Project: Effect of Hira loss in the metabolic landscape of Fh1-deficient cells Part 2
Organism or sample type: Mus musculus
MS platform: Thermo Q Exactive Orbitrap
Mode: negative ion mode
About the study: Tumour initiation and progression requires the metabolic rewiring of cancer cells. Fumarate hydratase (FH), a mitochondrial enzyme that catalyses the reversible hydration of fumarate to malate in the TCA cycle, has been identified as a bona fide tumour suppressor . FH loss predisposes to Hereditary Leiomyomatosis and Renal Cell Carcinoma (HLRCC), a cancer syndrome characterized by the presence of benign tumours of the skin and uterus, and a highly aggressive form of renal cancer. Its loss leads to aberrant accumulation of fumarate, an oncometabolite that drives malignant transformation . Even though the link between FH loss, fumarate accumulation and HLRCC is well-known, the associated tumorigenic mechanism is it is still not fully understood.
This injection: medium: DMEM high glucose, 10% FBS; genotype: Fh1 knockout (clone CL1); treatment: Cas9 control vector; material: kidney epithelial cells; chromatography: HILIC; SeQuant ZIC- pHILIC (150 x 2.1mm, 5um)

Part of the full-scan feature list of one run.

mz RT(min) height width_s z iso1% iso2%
229.083 10.04 1.2e5 29 - - -
148.005 10.04 1.1e5 13 - - -
175.061 10.04 8.3e4 29 - - -
466.097 10.04 7.7e4 9 - - -
420.119 10.06 8.2e5 10 1 12 -
466.168 10.06 3.2e5 18 - - -
227.971 10.06 1.9e5 10 - - -
263.082 10.06 1.6e5 11 - - -
392.195 10.06 1.3e5 23 - - -
370.016 10.06 1.2e5 8 - - -
530.189 10.06 1.2e5 10 - - -
173.082 10.06 9.1e4 43 - - -
294.179 10.06 9.0e4 25 - - -
365.150 10.08 2.9e5 20 1 19 -
281.978 10.08 2.2e5 10 - - -
496.152 10.08 1.1e5 13 - - -
328.028 10.08 1.0e5 10 - - -
374.095 10.08 8.4e4 14 - - -
439.060 10.08 7.9e4 10 - - -
381.204 10.08 7.6e4 30 - - -
297.056 10.10 1.4e5 14 - - -
176.044 10.10 1.4e5 20 - - -
219.164 10.10 1.2e5 30 - - -
206.047 10.10 8.6e4 8 - - -
331.072 10.12 2.2e5 16 - - -
194.906 10.15 1.1e5 13 - - -
325.126 10.17 5.8e5 9 1 10 -
457.168 10.17 5.0e5 9 1 22 -
322.114 10.17 4.2e5 6 - - -
276.064 10.17 3.7e5 7 - - -
334.106 10.17 1.6e5 6 - - -
487.152 10.17 1.4e5 5 - - -
300.132 10.19 5.6e5 9 1 15 -
327.141 10.19 2.8e5 9 - - -
251.165 10.19 2.0e5 115 - - -
292.059 10.19 1.9e5 9 - - -
122.025 10.19 1.3e5 26 - - -
245.078 10.19 1.1e5 9 - - -
379.131 10.19 8.0e4 7 - - -
319.027 10.21 3.0e5 10 - - -
155.071 10.21 9.5e4 6 - - -
174.077 10.21 9.0e4 28 - - -
386.150 10.21 8.9e4 11 - - -
643.198 10.21 8.8e4 17 - - -
101.072 10.23 8.5e5 5 - - -
221.118 10.23 2.3e5 158 - - -
239.077 10.23 1.9e5 14 - - -
336.095 10.23 1.6e5 6 - - -
649.216 10.23 1.5e5 10 - - -
203.021 10.23 1.3e5 9 - - -
735.290 10.23 1.3e5 10 - - -
497.138 10.23 9.9e4 12 - - -
627.221 10.23 9.8e4 17 - - -
241.012 10.23 9.6e4 10 - - -
644.161 10.23 9.2e4 6 - - -
481.165 10.25 8.3e5 20 1 22 -
524.201 10.25 6.7e5 22 1 24 -
168.043 10.25 6.6e5 12 - - -
315.118 10.25 1.6e5 10 - - -
84.046 10.25 1.4e5 12 - - -
85.004 10.25 1.1e5 21 - - -
385.147 10.27 6.7e5 14 - - -
402.165 10.27 2.7e5 14 - - -
181.038 10.27 1.6e5 6 - - -
589.211 10.27 1.3e5 16 - - -
244.987 10.27 1.2e5 14 - - -
134.061 10.29 3.2e5 243 - - -
123.902 10.29 2.3e5 49 - - -
229.044 10.29 1.7e5 7 - - -
292.128 10.29 1.3e5 12 - - -
145.109 10.31 9.1e5 5 - - -
145.077 10.31 8.9e5 6 - - -
145.071 10.31 8.1e5 9 - - -
243.039 10.31 7.7e5 19 - - -
403.556 10.31 6.8e5 10 - - -
145.075 10.31 5.0e5 10 - - -
109.041 10.31 4.8e5 14 - - -
459.170 10.31 3.3e5 17 - - -
329.087 10.31 3.2e5 19 - - -
318.077 10.31 3.1e5 10 - - -
82.030 10.31 1.9e5 23 - - -
254.698 10.31 1.7e5 7 - - -
404.057 10.31 1.4e5 10 - - -
106.017 10.31 1.4e5 11 - - -
146.067 10.33 8.8e5 11 - - -
145.012 10.33 5.4e5 6 - - -
97.041 10.33 3.2e5 15 - - -
692.253 10.33 2.5e5 22 - - -
383.194 10.33 2.0e5 19 - - -
191.129 10.33 1.3e5 43 - - -
99.056 10.33 8.5e4 11 - - -
145.110 10.35 8.1e5 11 - - -
145.051 10.35 6.0e5 10 - - -
808.120 10.35 5.1e5 12 1 36 -
307.115 10.35 2.8e5 10 - - -
115.921 10.35 2.2e5 22 - - -
475.148 10.35 2.1e5 17 - - -
133.087 10.35 1.8e5 35 - - -
411.079 10.35 1.4e5 10 - - -
243.028 10.37 9.0e5 11 - - -
